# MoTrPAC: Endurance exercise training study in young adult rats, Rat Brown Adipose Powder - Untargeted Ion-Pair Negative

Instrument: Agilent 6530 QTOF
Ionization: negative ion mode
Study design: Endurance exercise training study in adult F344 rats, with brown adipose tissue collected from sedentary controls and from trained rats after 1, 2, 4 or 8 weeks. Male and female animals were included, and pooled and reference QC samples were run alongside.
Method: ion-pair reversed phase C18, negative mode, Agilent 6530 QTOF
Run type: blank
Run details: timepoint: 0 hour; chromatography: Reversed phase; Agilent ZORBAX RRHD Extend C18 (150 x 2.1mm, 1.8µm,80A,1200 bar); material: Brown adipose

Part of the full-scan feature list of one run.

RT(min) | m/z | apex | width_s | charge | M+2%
14.14 | 1044.013 | 2.8e3 | 11 | - | -
14.15 | 1166.999 | 3.7e3 | 31 | - | -
14.15 | 1176.998 | 3.7e3 | 29 | - | -
14.15 | 1159.001 | 3.7e3 | 24 | - | -
14.15 | 1195.003 | 3.6e3 | 32 | - | -
14.15 | 1054.996 | 3.4e3 | 30 | - | -
14.15 | 1181.000 | 3.4e3 | 28 | - | -
14.15 | 1088.988 | 3.3e3 | 30 | - | -
14.15 | 143.985 | 3.0e3 | 30 | - | -
14.15 | 1016.998 | 2.7e3 | 13 | - | -
14.15 | 972.987 | 2.5e3 | 24 | - | -
14.15 | 946.997 | 2.4e3 | 13 | - | -
14.15 | 938.989 | 2.3e3 | 33 | - | -
14.15 | 960.990 | 2.1e3 | 28 | - | -
14.15 | 1024.010 | 2.1e3 | 9 | - | -
14.15 | 656.031 | 1.9e3 | 21 | - | -
14.15 | 834.004 | 1.9e3 | 27 | - | -
14.15 | 936.988 | 1.8e3 | 31 | - | -
14.15 | 976.006 | 1.6e3 | 4 | - | -
14.15 | 741.004 | 1.6e3 | 16 | - | -
14.17 | 1038.987 | 3.9e3 | 20 | - | -
14.17 | 1146.998 | 3.6e3 | 21 | - | -
14.17 | 1064.995 | 3.5e3 | 26 | - | -
14.17 | 1066.992 | 3.4e3 | 29 | - | -
14.17 | 1078.995 | 3.4e3 | 30 | - | -
14.17 | 910.964 | 3.4e3 | 16 | - | -
14.17 | 1189.001 | 3.3e3 | 30 | - | -
14.17 | 1052.995 | 3.2e3 | 24 | - | -
14.17 | 1080.991 | 3.1e3 | 17 | - | -
14.17 | 1062.993 | 3.1e3 | 14 | - | -
14.17 | 1002.995 | 3.0e3 | 15 | - | -
14.17 | 1010.992 | 2.9e3 | 28 | - | -
14.17 | 1100.006 | 2.7e3 | 6 | - | -
14.17 | 100.932 | 2.6e3 | 56 | - | -
14.17 | 896.953 | 2.3e3 | 13 | - | -
14.17 | 960.983 | 1.9e3 | 13 | - | -
14.17 | 225.916 | 1.9e3 | 17 | - | -
14.17 | 842.994 | 1.7e3 | 20 | - | -
14.19 | 1152.998 | 3.5e3 | 23 | - | -
14.19 | 1179.001 | 3.5e3 | 27 | - | -
14.19 | 1187.002 | 3.2e3 | 30 | - | -
14.19 | 115.916 | 3.2e3 | 27 | - | -
14.19 | 1048.995 | 2.9e3 | 27 | - | -
14.19 | 946.987 | 2.6e3 | 23 | - | -
14.19 | 971.994 | 2.4e3 | 6 | - | -
14.19 | 447.297 | 1.8e3 | 9 | - | -
14.19 | 904.987 | 1.6e3 | 27 | - | -
14.19 | 981.907 | 1.6e3 | 5 | - | -
14.19 | 1167.640 | 1.6e3 | 15 | - | -
14.20 | 1148.997 | 4.1e3 | 23 | - | -
14.20 | 1163.000 | 4.0e3 | 22 | - | -
14.20 | 1074.995 | 3.9e3 | 23 | - | -
14.20 | 1142.992 | 3.8e3 | 7 | - | -
14.20 | 1068.993 | 3.6e3 | 28 | - | -
14.20 | 1138.999 | 3.4e3 | 26 | - | -
14.20 | 1057.008 | 3.2e3 | 12 | - | -
14.20 | 1030.994 | 3.0e3 | 32 | - | -
14.20 | 1034.995 | 2.9e3 | 30 | - | -
14.20 | 978.991 | 2.7e3 | 14 | - | -
14.20 | 996.986 | 2.6e3 | 33 | - | -
14.20 | 295.124 | 2.1e3 | 5 | - | -
14.20 | 920.983 | 2.1e3 | 22 | - | -
14.20 | 934.990 | 2.0e3 | 28 | - | -
14.20 | 542.292 | 1.9e3 | 28 | - | -
14.20 | 908.988 | 1.7e3 | 39 | - | -
14.22 | 1169.002 | 4.1e3 | 24 | - | -
14.22 | 694.927 | 4.1e3 | 4 | - | -
14.22 | 1174.992 | 4.0e3 | 11 | - | -
14.22 | 1191.002 | 3.9e3 | 33 | - | -
14.22 | 1136.999 | 3.9e3 | 27 | - | -
14.22 | 1193.001 | 3.9e3 | 25 | 1 | -
14.22 | 1140.997 | 3.7e3 | 27 | - | -
14.22 | 1160.997 | 3.7e3 | 27 | - | -
14.22 | 1092.996 | 3.7e3 | 22 | - | -
14.22 | 1145.001 | 3.7e3 | 29 | - | -
14.22 | 1112.998 | 3.5e3 | 29 | - | -
14.22 | 1032.991 | 3.1e3 | 30 | - | -
14.22 | 1056.993 | 3.1e3 | 25 | - | -
14.22 | 998.991 | 3.0e3 | 20 | - | -
14.22 | 1160.017 | 2.9e3 | 10 | - | -
14.22 | 1024.990 | 2.9e3 | 25 | - | -
14.22 | 1020.995 | 2.8e3 | 32 | - | -
14.22 | 467.265 | 2.7e3 | 9 | - | -
14.22 | 1058.999 | 2.7e3 | 11 | - | -
14.22 | 938.979 | 2.4e3 | 8 | - | -
14.22 | 942.986 | 2.4e3 | 28 | - | -
14.22 | 783.049 | 2.0e3 | 34 | - | -
14.22 | 914.984 | 2.0e3 | 24 | - | -
14.22 | 870.011 | 1.8e3 | 24 | - | -
14.22 | 726.991 | 1.6e3 | 28 | - | -
14.22 | 485.258 | 1.5e3 | 18 | - | -
14.24 | 1110.997 | 4.2e3 | 25 | - | -
14.24 | 1183.001 | 3.9e3 | 29 | - | -
14.24 | 1102.993 | 3.8e3 | 25 | - | -
14.24 | 1084.011 | 3.5e3 | 18 | - | -
14.24 | 1134.999 | 3.5e3 | 28 | - | -
14.24 | 1082.990 | 3.5e3 | 7 | - | -
14.24 | 1090.994 | 3.5e3 | 29 | - | -
14.24 | 1042.994 | 3.4e3 | 32 | - | -
14.24 | 1070.995 | 3.3e3 | 27 | - | -
14.24 | 1076.993 | 3.2e3 | 29 | - | -
14.24 | 1150.015 | 3.1e3 | 12 | - | -
14.24 | 1154.013 | 3.1e3 | 26 | - | -
14.24 | 1026.992 | 2.8e3 | 9 | - | -
14.24 | 990.990 | 2.7e3 | 27 | - | -
14.24 | 974.991 | 2.6e3 | 28 | - | -
14.24 | 954.994 | 2.5e3 | 14 | - | -
14.24 | 1000.990 | 2.5e3 | 24 | - | -
14.24 | 956.986 | 2.4e3 | 26 | - | -
14.24 | 966.993 | 2.3e3 | 28 | - | -
14.24 | 869.235 | 2.0e3 | 16 | - | -
14.24 | 888.986 | 1.8e3 | 23 | 1 | 89
14.24 | 916.992 | 1.8e3 | 22 | - | -
14.24 | 902.988 | 1.6e3 | 11 | - | -
14.25 | 1116.997 | 3.9e3 | 28 | - | -
14.25 | 1132.998 | 3.9e3 | 27 | - | -
14.25 | 1165.000 | 3.8e3 | 24 | 1 | -
14.25 | 1044.992 | 3.5e3 | 26 | - | -
14.25 | 1072.997 | 3.5e3 | 33 | 1 | -
14.25 | 415.335 | 3.5e3 | 7 | - | -
14.25 | 1173.001 | 3.4e3 | 28 | - | -
14.25 | 1039.999 | 3.4e3 | 34 | 1 | -
14.25 | 1100.995 | 3.3e3 | 24 | - | -
14.25 | 1162.017 | 3.1e3 | 20 | - | -
14.25 | 1114.017 | 3.1e3 | 17 | - | -
14.25 | 1050.992 | 3.1e3 | 27 | - | -
14.25 | 993.996 | 2.8e3 | 37 | - | -
14.25 | 1039.181 | 2.8e3 | 15 | - | -
14.25 | 962.986 | 2.5e3 | 30 | - | -
14.25 | 968.991 | 2.2e3 | 35 | - | -
14.25 | 1002.011 | 2.2e3 | 17 | - | -
14.25 | 950.002 | 2.1e3 | 17 | - | -
14.25 | 930.988 | 1.9e3 | 14 | - | -
14.25 | 883.992 | 1.7e3 | 33 | - | -
14.25 | 1165.876 | 1.7e3 | 18 | - | -
14.25 | 998.698 | 1.5e3 | 22 | - | -
14.27 | 1155.002 | 4.1e3 | 30 | 1 | 88
14.27 | 1126.997 | 3.9e3 | 28 | - | -
14.27 | 1143.000 | 3.9e3 | 25 | - | -
14.27 | 1028.000 | 3.7e3 | 39 | 1 | 85
14.27 | 1090.006 | 3.7e3 | 36 | - | -
14.27 | 1118.998 | 3.5e3 | 27 | 1 | 98
14.27 | 1128.995 | 3.5e3 | 27 | - | -
14.27 | 1003.999 | 3.4e3 | 28 | 1 | -
14.27 | 1036.007 | 3.4e3 | 37 | - | -
14.27 | 1060.993 | 3.4e3 | 29 | 1 | -
14.27 | 1108.008 | 3.3e3 | 36 | - | -
14.27 | 1100.012 | 3.2e3 | 12 | - | -
14.27 | 1060.001 | 3.1e3 | 37 | - | -
14.27 | 994.987 | 3.0e3 | 25 | - | -
14.27 | 1018.989 | 3.0e3 | 24 | - | -
14.27 | 1078.014 | 2.9e3 | 13 | - | -
14.27 | 1008.991 | 2.8e3 | 24 | - | -
14.27 | 1124.153 | 2.7e3 | 15 | - | -
14.27 | 927.991 | 2.6e3 | 31 | 1 | -
14.27 | 986.992 | 2.3e3 | 31 | - | -
14.27 | 390.294 | 2.2e3 | 24 | - | -
14.27 | 909.992 | 2.1e3 | 35 | - | -
14.27 | 936.006 | 2.1e3 | 15 | - | -
14.27 | 923.999 | 2.0e3 | 31 | - | -
14.27 | 904.003 | 1.6e3 | 12 | - | -
14.27 | 884.988 | 1.5e3 | 10 | - | -
14.29 | 1104.997 | 4.1e3 | 26 | - | -
14.29 | 1185.000 | 3.9e3 | 25 | - | -
14.29 | 1175.004 | 3.6e3 | 11 | - | -
14.29 | 1114.997 | 3.2e3 | 28 | - | -
14.29 | 126.983 | 2.7e3 | 16 | - | -
14.29 | 494.309 | 2.6e3 | 14 | - | -
14.29 | 944.001 | 2.5e3 | 14 | - | -
14.29 | 950.988 | 2.4e3 | 30 | - | -
14.29 | 895.994 | 1.8e3 | 34 | - | -
14.29 | 917.995 | 1.7e3 | 14 | - | -
14.29 | 885.995 | 1.6e3 | 16 | - | -
14.29 | 865.999 | 1.5e3 | 15 | 1 | -
14.29 | 878.979 | 1.5e3 | 29 | - | -
14.30 | 1131.000 | 4.1e3 | 21 | - | -
14.30 | 1096.998 | 3.7e3 | 27 | - | -
14.30 | 1138.010 | 3.4e3 | 33 | - | -
14.30 | 1014.992 | 3.2e3 | 32 | - | -
14.30 | 1012.988 | 3.2e3 | 22 | - | -
14.30 | 1026.002 | 3.2e3 | 42 | - | -
14.30 | 1023.997 | 3.2e3 | 36 | - | -
14.30 | 1082.997 | 3.0e3 | 22 | - | -
14.30 | 957.994 | 2.9e3 | 18 | - | -
14.30 | 970.989 | 2.7e3 | 24 | - | -
14.30 | 992.987 | 2.6e3 | 32 | - | -
14.30 | 933.995 | 2.3e3 | 36 | - | -
14.30 | 825.985 | 2.3e3 | 28 | - | -
14.30 | 399.307 | 2.0e3 | 37 | - | -
14.30 | 854.008 | 2.0e3 | 18 | - | -
14.30 | 924.982 | 1.9e3 | 30 | - | -
14.30 | 570.306 | 1.6e3 | 10 | - | -
14.32 | 1171.002 | 3.9e3 | 24 | - | -
14.32 | 1032.004 | 3.7e3 | 40 | - | -
14.32 | 1072.005 | 3.7e3 | 33 | - | -
14.32 | 1064.002 | 3.6e3 | 28 | - | -
14.32 | 1134.009 | 3.4e3 | 42 | - | -
14.32 | 1168.019 | 3.4e3 | 17 | - | -
14.32 | 1112.009 | 3.4e3 | 33 | - | -
14.32 | 1094.007 | 3.3e3 | 36 | - | -
